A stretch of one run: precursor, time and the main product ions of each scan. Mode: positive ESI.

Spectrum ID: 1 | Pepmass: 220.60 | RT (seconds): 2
MZ;Relative %
73.020;100
82.957;5
120.896;20
122.868;11
133.041;7
134.046;6
145.147;15
147.013;19
150.057;5
158.962;23
160.188;6
161.036;26
164.077;16
166.124;8
167.022;27
176.142;18
177.088;11
177.951;67
179.152;41
202.204;46
203.096;52
205.097;74

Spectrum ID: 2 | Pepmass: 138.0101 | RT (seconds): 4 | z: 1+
MZ;Relative %
66.996;15
80.995;14
91.869;19
94.962;76
96.022;31
97.110;7
108.956;9
109.969;100
121.085;28
123.113;41

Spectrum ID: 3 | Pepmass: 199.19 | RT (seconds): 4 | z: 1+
MZ;Relative %
69.036;14
71.916;8
80.874;3
82.991;16
83.906;17
86.057;9
101.101;20
128.048;5
128.992;12
138.997;26
142.994;28
152.888;14
154.136;3
154.954;4
156.867;6
166.037;12
171.156;100
171.999;12
180.994;16
181.895;16
184.139;9

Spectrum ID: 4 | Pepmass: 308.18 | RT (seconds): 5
MZ;Relative %
104.947;6
132.850;2
136.908;4
147.088;6
148.051;3
193.117;2
252.073;100
253.320;4
264.066;2
280.242;14
280.892;3

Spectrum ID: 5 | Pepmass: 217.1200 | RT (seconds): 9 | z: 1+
MZ;Relative %
98.130;5
121.892;4
132.983;12
134.125;10
135.111;10
136.089;8
137.154;5
149.131;12
150.122;6
150.990;5
158.109;7
159.071;4
162.137;5
162.916;9
173.961;7
175.034;100
176.001;71
177.082;53
189.049;19
189.992;50
200.046;35
201.915;10

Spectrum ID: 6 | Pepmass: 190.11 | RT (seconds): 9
MZ;Relative %
106.882;6
107.984;8
108.972;11
109.846;8
110.950;8
120.955;3
121.960;6
122.874;8
134.122;4
136.019;7
136.864;11
145.899;7
147.072;14
148.020;28
148.986;100
150.043;62
156.001;4
161.989;18
162.985;93
173.027;41
173.973;4
175.062;4

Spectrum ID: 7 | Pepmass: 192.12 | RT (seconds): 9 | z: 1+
MZ;Relative %
59.940;7
108.967;20
110.017;34
112.080;25
124.067;14
124.983;11
136.098;18
137.059;7
138.175;7
147.094;12
148.046;7
148.972;29
150.055;82
150.991;100
152.060;37
163.164;12
164.083;36
164.993;47
171.038;16
174.030;21
174.997;72
177.104;9

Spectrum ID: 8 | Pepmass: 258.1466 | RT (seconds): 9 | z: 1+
MZ;Relative %
125.013;11
149.025;19
150.028;25
150.998;15
174.010;18
175.068;39
176.024;31
177.071;25
190.109;30
199.042;15
201.969;18
203.008;11
214.032;14
215.042;45
216.052;100
217.010;95
218.072;62
230.067;27
230.947;49
237.233;12
240.007;26
241.034;72

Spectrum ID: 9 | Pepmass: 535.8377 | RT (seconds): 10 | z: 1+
MZ;Relative %
382.191;25
384.693;28
410.016;20
417.020;28
419.504;19
426.179;42
452.071;36
463.152;24
481.158;21
493.212;100
494.097;21
494.939;24
502.206;22
507.406;26
507.991;18
508.725;33
513.806;19
516.970;34
517.932;37
518.830;31
522.620;23
526.078;24

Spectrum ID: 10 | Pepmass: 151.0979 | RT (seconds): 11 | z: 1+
MZ;Relative %
68.993;5
81.024;3
81.978;2
83.893;100
92.048;2
95.088;2
95.948;3
107.004;6
108.991;56
109.941;71
110.969;56
113.950;4
114.963;3
121.123;2
122.978;38
123.950;56
131.101;6
132.987;25
134.006;15
136.049;3
139.134;7

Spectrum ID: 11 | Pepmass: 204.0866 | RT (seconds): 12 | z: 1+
MZ;Relative %
125.976;59
137.977;12
144.079;3
161.980;9
163.025;9
163.989;2
167.993;40
176.051;7
177.045;4
185.972;100
187.119;3

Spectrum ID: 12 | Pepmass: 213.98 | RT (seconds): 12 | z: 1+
MZ;Relative %
114.140;3
126.112;3
127.988;9
154.076;6
154.908;4
158.013;5
168.150;4
170.034;5
170.966;4
172.015;8
172.943;100
174.119;4
177.178;3
182.002;4
184.029;4
185.046;5
186.100;10
187.189;5
195.022;7
196.071;22
197.083;5
199.015;3

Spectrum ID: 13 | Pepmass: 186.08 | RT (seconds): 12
MZ;Relative %
59.942;5
95.921;3
97.976;5
125.955;37
126.933;9
138.007;13
139.941;5
141.902;9
143.958;36
144.967;7
154.057;3
156.033;5
158.057;3
167.948;100
169.166;2
186.078;6

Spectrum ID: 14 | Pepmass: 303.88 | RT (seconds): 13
MZ;Relative %
218.980;5
243.054;3
257.178;3
258.029;4
261.075;3
262.751;100
275.085;3
280.801;16
283.277;33
285.174;14
286.155;8
291.847;16

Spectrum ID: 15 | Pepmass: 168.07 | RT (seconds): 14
MZ;Relative %
97.996;3
107.953;4
108.961;4
111.985;2
122.056;3
123.951;11
125.157;2
125.948;100
126.956;4
137.985;8
139.987;12
149.977;42
151.120;2

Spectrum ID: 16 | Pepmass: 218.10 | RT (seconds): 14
MZ;Relative %
83.902;3
125.936;32
137.979;17
148.038;3
152.034;2
158.068;3
159.017;3
167.913;100
172.132;7
172.847;3
174.134;4
175.100;6
175.947;18
176.899;94
177.949;2
182.036;7
186.052;43
189.162;2
189.982;14
191.112;3
199.998;53
201.154;12

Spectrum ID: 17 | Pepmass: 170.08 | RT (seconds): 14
MZ;Relative %
59.921;4
97.950;4
109.946;26
110.899;26
112.081;3
124.008;7
126.089;3
126.989;3
127.980;83
128.845;7
137.994;5
139.939;3
141.976;14
148.926;6
149.902;4
151.983;100
152.975;5

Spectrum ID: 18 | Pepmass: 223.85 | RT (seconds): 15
MZ;Relative %
109.073;8
121.041;5
149.050;10
151.013;9
153.067;11
163.094;25
163.900;8
165.066;23
167.138;16
176.943;36
177.953;25
179.052;9
180.037;19
180.962;14
182.009;11
194.992;29
196.130;31
200.919;8
205.024;100
206.030;54
207.135;7
208.058;5

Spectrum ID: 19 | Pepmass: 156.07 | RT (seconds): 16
MZ;Relative %
59.949;2
95.987;4
96.983;4
109.948;29
111.107;3
111.973;5
113.981;100
114.847;8
124.004;5
125.936;2
128.015;8
137.956;62
139.033;5

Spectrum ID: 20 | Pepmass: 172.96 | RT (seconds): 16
MZ;Relative %
113.045;3
126.953;4
130.132;2
131.866;100
145.093;3
155.017;10

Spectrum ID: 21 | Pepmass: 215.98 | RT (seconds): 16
MZ;Relative %
125.873;4
127.029;3
132.086;4
137.973;5
142.039;3
147.051;3
150.029;3
152.148;3
156.060;3
160.137;3
170.019;10
172.883;7
174.020;22
174.829;100
184.140;9
187.053;8
188.069;13
188.988;8
196.955;14
198.057;27
199.085;6
200.919;3

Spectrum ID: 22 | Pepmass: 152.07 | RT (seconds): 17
MZ;Relative %
82.917;29
96.131;5
106.004;2
107.017;2
109.122;4
109.986;100
110.923;13
112.102;9
123.089;4
123.971;38
124.932;7
130.936;6
131.875;2
133.935;28
134.861;6
137.161;3

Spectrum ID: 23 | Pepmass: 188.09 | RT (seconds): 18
MZ;Relative %
84.005;3
85.024;4
100.107;3
110.081;6
111.097;8
115.981;7
125.889;53
128.023;16
129.001;6
140.888;2
141.954;18
143.949;4
144.849;4
146.028;19
146.997;10
151.895;6
159.982;3
160.988;6
167.200;7
169.986;100
170.992;4
172.896;4

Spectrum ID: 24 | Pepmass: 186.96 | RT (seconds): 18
MZ;Relative %
96.869;18
99.042;7
114.934;23
124.870;33
126.051;12
126.971;16
130.129;5
131.021;8
141.103;4
141.862;6
142.939;30
144.149;4
144.944;22
145.836;100
154.155;5
155.041;5
157.059;7
159.126;23
163.905;7
168.006;20
168.941;60
170.215;10

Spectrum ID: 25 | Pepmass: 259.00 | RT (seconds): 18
MZ;Relative %
149.998;4
159.199;5
169.911;4
184.949;6
189.185;4
196.016;6
196.991;3
197.788;4
199.077;10
200.058;4
200.849;4
214.203;5
216.234;10
216.967;20
217.897;100
223.062;6
228.747;14
230.256;6
230.973;21
239.978;15
240.979;50
242.130;4

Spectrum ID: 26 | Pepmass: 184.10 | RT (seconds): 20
MZ;Relative %
96.907;2
98.009;3
109.892;7
110.984;2
112.044;3
113.073;3
113.972;5
120.132;2
123.931;29
125.046;12
126.099;8
128.151;6
138.136;14
139.016;4
140.156;2
141.984;100
142.856;48
152.069;11
154.024;3
156.100;14
166.113;73
167.127;15

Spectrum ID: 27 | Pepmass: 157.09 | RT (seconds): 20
MZ;Relative %
83.020;2
84.967;2
93.021;5
94.937;6
96.903;14
98.862;4
99.913;2
101.010;3
110.948;16
113.060;3
113.951;5
114.959;8
115.958;8
121.012;11
124.977;6
128.964;4
138.992;100
139.937;6

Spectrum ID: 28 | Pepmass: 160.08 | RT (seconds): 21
MZ;Relative %
72.080;5
73.969;2
82.047;3
82.938;7
83.915;9
85.988;12
96.906;3
97.917;23
100.096;7
101.893;17
110.119;3
113.971;27
115.129;3
120.121;4
124.062;7
128.038;18
131.972;16
138.956;13
141.871;100
151.156;8

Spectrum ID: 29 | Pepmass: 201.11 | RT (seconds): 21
MZ;Relative %
102.039;4
110.945;8
113.022;3
127.043;3
128.960;53
140.993;3
142.133;3
143.023;4
145.106;3
147.060;3
154.946;10
156.108;8
157.078;4
159.024;16
159.909;82
164.886;7
168.989;5
171.119;4
173.099;8
174.178;11
183.115;100
184.088;6

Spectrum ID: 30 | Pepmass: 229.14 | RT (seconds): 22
MZ;Relative %
125.943;3
128.867;10
139.003;3
140.867;3
147.039;25
151.995;4
154.083;3
155.043;2
156.938;2
168.999;4
169.910;8
173.105;6
183.163;9
184.023;3
186.938;14
187.972;27
193.190;7
199.104;2
200.836;10
202.145;4
211.079;100
212.118;12

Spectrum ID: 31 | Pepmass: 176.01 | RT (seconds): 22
MZ;Relative %
66.954;2
89.021;11
100.062;6
102.870;2
106.121;12
110.860;2
116.016;4
117.930;19
119.046;4
121.028;5
128.123;5
129.944;34
134.002;57
136.058;13
140.054;23
147.131;11
148.072;100
149.026;20
157.121;15
158.014;91
161.149;9

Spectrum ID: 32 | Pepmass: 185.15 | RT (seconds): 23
MZ;Relative %
59.889;3
70.885;3
97.023;6
98.957;3
106.982;3
109.114;3
110.902;6
121.117;6
122.979;3
125.146;19
139.044;9
140.042;3
140.919;25
141.978;8
142.950;9
143.858;22
149.111;35
153.149;4
156.977;14
164.179;3
166.988;100
168.054;8

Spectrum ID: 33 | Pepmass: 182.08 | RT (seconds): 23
MZ;Relative %
80.039;2
107.956;3
109.876;16
111.035;5
111.968;6
113.983;2
122.032;10
123.065;10
126.047;6
135.872;32
136.824;12
137.903;36
139.993;97
140.844;57
147.010;3
149.948;45
152.093;5
154.094;54
156.864;3
164.047;100
165.021;24
182.076;13

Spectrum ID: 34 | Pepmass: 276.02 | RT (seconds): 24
MZ;Relative %
135.970;7
152.008;12
180.210;4
197.940;7
200.109;5
201.958;8
205.247;15
219.080;4
220.280;10
230.239;4
231.199;11
232.220;5
233.078;10
233.975;8
234.926;18
244.058;17
245.072;7
247.094;10
248.190;12
257.005;19
258.091;100
258.793;9

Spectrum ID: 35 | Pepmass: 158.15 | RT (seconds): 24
MZ;Relative %
57.997;2
85.897;2
87.932;5
97.982;15
100.021;4
101.123;2
101.975;46
106.869;25
112.088;7
116.083;14
116.848;100
125.945;5
130.108;11
131.045;3
137.178;5
139.973;44
140.933;7
142.926;3

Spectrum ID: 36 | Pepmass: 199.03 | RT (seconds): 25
MZ;Relative %
68.923;7
78.941;6
81.021;14
83.005;21
93.011;10
97.098;16
100.005;8
107.034;11
110.911;9
121.022;17
124.063;7
125.070;7
138.988;11
152.901;17
155.023;6
157.128;20
157.972;49
163.137;24
166.981;8
171.186;14
181.019;100
182.078;16

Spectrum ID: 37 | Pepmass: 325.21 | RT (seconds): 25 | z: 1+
MZ;Relative %
167.171;3
184.083;2
208.157;2
268.192;27
269.160;100
279.009;6
282.175;3
283.685;5
303.828;3
307.267;26
313.800;4
316.031;3

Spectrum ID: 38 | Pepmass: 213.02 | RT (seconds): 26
MZ;Relative %
94.968;3
125.001;5
138.016;3
151.073;4
152.142;4
153.125;6
154.015;16
154.929;5
157.134;5
166.217;5
166.960;7
167.836;5
170.068;5
170.990;18
177.164;8
181.043;5
184.211;10
185.116;18
194.193;15
195.050;100
195.993;12
204.228;6

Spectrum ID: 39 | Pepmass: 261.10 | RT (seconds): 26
MZ;Relative %
97.082;4
125.071;6
158.106;7
177.183;7
181.953;4
197.134;7
201.063;8
203.158;8
210.987;4
215.261;21
216.004;10
218.009;4
219.117;100
220.076;13
225.117;7
228.961;8
231.183;8
233.053;14
242.122;13
243.071;75
244.050;11
249.723;5

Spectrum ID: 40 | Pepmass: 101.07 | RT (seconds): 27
MZ;Relative %
58.980;31
59.980;86
71.978;4
73.061;15
73.993;13
83.011;100
85.987;4

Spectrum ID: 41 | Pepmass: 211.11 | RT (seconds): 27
MZ;Relative %
94.977;4
98.996;8
108.979;12
115.062;3
127.046;3
136.825;4
140.147;4
141.130;4
149.011;14
151.170;18
152.101;19
155.010;10
164.995;18
166.163;8
166.993;4
169.024;72
170.012;7
175.128;13
178.951;10
182.961;9
184.043;7
193.058;100

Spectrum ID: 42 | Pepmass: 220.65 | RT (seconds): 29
MZ;Relative %
111.053;9
123.090;5
125.131;6
150.937;5
153.015;11
159.985;7
161.128;22
162.005;9
163.085;13
164.021;7
175.186;9
176.135;10
177.106;28
178.063;43
179.043;44
185.095;9
189.152;12
192.024;27
193.090;29
201.983;39
202.994;100
205.054;7

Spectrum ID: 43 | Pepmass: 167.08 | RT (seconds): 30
MZ;Relative %
106.973;6
110.024;3
111.008;72
121.068;14
124.078;5
125.016;100
125.860;84
139.054;19
140.086;8
146.185;3
149.003;61
150.126;24

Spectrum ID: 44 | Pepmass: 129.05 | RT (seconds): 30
MZ;Relative %
66.923;4
68.886;3
82.905;45
84.020;3
84.928;5
85.956;4
86.906;32
87.864;8
96.977;14
100.937;15
101.890;18
110.877;100
112.050;19

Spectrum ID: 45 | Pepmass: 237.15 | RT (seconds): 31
MZ;Relative %
111.116;9
139.061;4
150.929;8
155.010;9
165.136;7
167.197;5
168.973;7
173.147;4
177.127;12
178.016;24
181.016;20
191.000;18
191.958;12
193.217;17
195.036;25
195.895;13
201.138;5
204.993;8
207.113;5
209.075;46
219.012;100
220.126;12

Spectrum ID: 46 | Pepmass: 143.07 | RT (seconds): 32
MZ;Relative %
82.908;11
87.077;2
96.925;24
98.989;3
99.944;2
100.995;4
107.015;4
110.847;11
114.990;8
124.935;100
125.995;4

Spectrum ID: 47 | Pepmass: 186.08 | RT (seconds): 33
MZ;Relative %
59.892;4
97.097;2
97.887;3
109.042;3
124.070;3
125.946;28
126.873;10
128.084;2
138.014;8
140.034;11
142.062;10
144.080;29
144.862;5
150.032;5
155.954;5
157.990;4
168.038;100
169.032;3
186.082;5

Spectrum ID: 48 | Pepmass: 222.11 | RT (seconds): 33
MZ;Relative %
101.999;4
126.135;4
130.055;8
134.001;5
144.136;6
148.088;28
152.115;3
162.094;19
164.042;4
166.138;7
175.115;8
176.111;6
177.177;6
178.149;12
179.175;4
180.086;23
181.046;6
192.137;6
194.135;21
202.995;10
204.068;100
207.185;9

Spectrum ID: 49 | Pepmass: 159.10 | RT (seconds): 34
MZ;Relative %
81.032;4
86.944;3
96.860;89
98.889;17
99.995;2
101.973;16
109.004;4
112.938;31
113.893;6
114.861;19
115.855;3
116.965;12
117.985;22
123.021;2
126.996;8
129.063;7
131.112;8
137.979;15
140.990;100
142.015;9
146.853;8
159.103;53

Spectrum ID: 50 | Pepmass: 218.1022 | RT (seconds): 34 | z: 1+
MZ;Relative %
135.110;13
138.091;5
144.963;6
150.986;4
156.970;6
159.128;9
161.191;11
162.198;3
162.924;8
173.138;34
174.204;13
176.151;7
177.039;54
178.030;13
183.132;11
187.127;8
189.967;7
191.090;37
192.079;6
195.002;3
200.996;100
202.237;8

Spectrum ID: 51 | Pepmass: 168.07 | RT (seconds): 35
MZ;Relative %
98.113;4
108.050;8
109.004;3
111.937;3
122.033;5
123.976;9
124.929;4
125.910;100
126.835;7
138.119;5
140.017;6
141.081;3
149.962;51
150.989;6

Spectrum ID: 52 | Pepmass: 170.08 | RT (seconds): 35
MZ;Relative %
59.889;4
87.878;4
97.975;5
109.955;15
111.021;13
114.080;2
124.125;8
125.154;3
126.096;3
126.952;3
127.981;59
129.057;4
134.011;4
141.989;12
152.024;100
153.077;7

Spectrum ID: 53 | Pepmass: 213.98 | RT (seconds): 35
MZ;Relative %
113.974;7
125.912;10
128.042;36
139.832;9
140.833;4
153.018;4
154.018;17
155.202;11
155.887;14
158.063;24
168.204;20
169.061;6
171.222;6
171.967;10
172.830;100
176.949;17
178.220;8
182.060;8
186.102;13
195.114;13
196.064;71
197.039;16

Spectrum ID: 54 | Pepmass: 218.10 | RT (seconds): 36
MZ;Relative %
95.921;6
125.961;26
136.025;6
138.050;12
140.131;6
142.156;5
159.055;14
162.164;4
168.002;100
172.099;12
172.914;13
173.837;8
175.096;14
175.990;10
176.863;76
182.071;4
186.016;45
190.098;35
199.993;81
200.977;19
209.797;4
218.101;48

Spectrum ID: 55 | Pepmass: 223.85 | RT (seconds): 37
MZ;Relative %
128.147;5
137.032;6
139.000;4
142.059;5
149.149;8
152.913;4
163.006;18
164.113;12
164.962;25
176.920;36
178.180;9
179.155;8
181.086;21
181.912;15
182.852;100
192.229;5
194.985;24
195.854;9
201.920;5
204.958;61
206.019;54
206.917;9

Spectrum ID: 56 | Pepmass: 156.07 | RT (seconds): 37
MZ;Relative %
96.002;6
97.016;6
100.059;2
109.980;25
112.097;7
112.993;3
113.959;100
114.856;5
123.904;2
128.079;9
129.081;2
137.908;71
139.095;10

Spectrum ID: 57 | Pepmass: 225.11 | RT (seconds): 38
MZ;Relative %
97.083;4
123.114;3
130.123;9
153.065;3
155.146;4
165.035;20
166.117;4
167.044;4
169.032;12
179.080;13
181.132;14
183.003;18
183.974;34
189.121;4
193.037;6
195.921;3
197.077;22
206.154;3
206.969;100
208.010;14
210.045;5
210.886;4

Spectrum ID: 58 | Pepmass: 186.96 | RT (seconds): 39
MZ;Relative %
83.065;4
114.012;7
114.869;29
124.859;19
126.072;21
127.164;17
129.009;10
130.069;4
139.094;5
141.098;17
142.935;37
144.058;11
145.041;20
145.847;100
150.162;8
155.071;18
159.023;10
163.948;6
166.211;7
168.072;29
169.016;83
170.108;17

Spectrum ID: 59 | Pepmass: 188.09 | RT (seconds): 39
MZ;Relative %
85.911;2
98.925;5
100.012;2
111.101;8
125.921;28
128.060;14
130.028;5
142.035;38
142.931;4
144.071;7
144.906;6
145.962;21
146.906;9
147.846;2
151.956;4
156.025;12
159.904;9
167.992;4
169.975;100
171.077;18

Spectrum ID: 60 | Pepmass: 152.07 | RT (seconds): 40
MZ;Relative %
82.964;19
95.871;3
108.996;2
109.871;100
111.048;25
112.045;6
124.038;17
124.920;6
130.987;2
133.833;29
135.027;13

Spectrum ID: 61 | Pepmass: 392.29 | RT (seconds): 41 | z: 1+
MZ;Relative %
130.167;7
148.906;100
150.149;28
166.926;20
218.121;9
250.259;12
277.143;9
278.736;8
279.835;30
285.045;3
308.195;4
315.921;7
332.142;14
347.420;17
350.087;12
372.113;7
374.223;42
375.211;9

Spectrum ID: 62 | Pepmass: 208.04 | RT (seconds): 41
MZ;Relative %
110.910;2
124.076;4
124.860;4
126.001;4
134.175;5
148.019;4
148.981;2
150.087;2
150.980;3
152.076;5
162.055;19
164.147;7
165.937;27
166.991;37
168.137;4
176.174;7
180.117;16
184.905;4
187.000;16
189.088;7
190.090;100
191.134;17

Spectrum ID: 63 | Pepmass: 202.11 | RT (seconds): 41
MZ;Relative %
98.075;3
110.870;6
113.931;7
123.004;3
125.113;12
126.003;19
128.059;5
130.037;20
139.985;7
142.101;31
155.908;5
157.049;5
159.853;14
161.004;53
166.049;13
169.947;7
174.052;16
174.988;13
178.940;5
183.940;100
185.103;20
187.156;4

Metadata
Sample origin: Ircinia campana
Acquired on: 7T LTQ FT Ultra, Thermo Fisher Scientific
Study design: Dissolved organic matter in reef seawater was profiled to test how sponge metabolism changes its composition. Seawater entering (inhalant) and exiting (exhalent) two Caribbean sponge species was compared with off reef seawater.
Setting: near-shore hard bottom reef
Treatment: inhalant reef water
Method: reverse phase LC, positive ESI, FT-ICR
Material: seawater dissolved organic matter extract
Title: MetaboLights MTBLS281 - GNPS Sponge exhalent seawater contains a unique chemical profile of dissolved organic matter
Tags: Coral reef sea water
